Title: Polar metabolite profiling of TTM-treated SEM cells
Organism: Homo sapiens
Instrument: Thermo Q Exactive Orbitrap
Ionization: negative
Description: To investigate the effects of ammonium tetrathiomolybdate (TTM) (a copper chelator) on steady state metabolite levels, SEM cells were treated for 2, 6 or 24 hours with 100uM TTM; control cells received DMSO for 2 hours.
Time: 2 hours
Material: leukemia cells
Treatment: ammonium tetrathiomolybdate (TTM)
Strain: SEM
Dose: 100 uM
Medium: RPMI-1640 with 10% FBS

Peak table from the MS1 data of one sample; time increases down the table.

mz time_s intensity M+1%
338.988 729 1.7e6 -
362.993 729 1.2e6 -
507.079 729 4.2e5 -
334.041 729 2.6e5 -
402.010 729 2.1e5 -
192.023 730 3.4e6 -
111.008 730 2.1e6 -
110.024 730 5.8e5 -
310.988 730 5.6e5 -
145.050 730 2.3e5 -
210.004 730 2.2e5 -
140.035 730 1.9e5 -
205.035 732 3.4e6 -
235.045 732 2.4e6 9
294.993 732 5.8e5 -
191.028 732 3.0e5 -
164.028 732 2.5e5 -
604.069 732 2.3e5 -
146.024 732 2.0e5 -
360.970 733 3.7e5 -
191.011 733 3.5e5 -
390.067 733 2.1e5 -
119.035 733 2.1e5 -
388.965 734 3.1e5 -
421.062 736 9.2e5 -
296.025 736 4.5e5 -
197.009 737 2.3e6 8
278.015 737 1.5e6 9
157.014 737 9.9e5 -
453.088 737 9.6e5 20
390.981 737 9.1e5 -
184.025 737 8.8e5 -
206.038 737 3.3e5 -
372.970 737 2.7e5 -
354.047 737 2.7e5 -
389.985 737 2.6e5 -
493.082 737 2.2e5 -
353.072 739 1.3e6 15
302.051 739 9.0e5 -
277.019 739 8.1e5 -
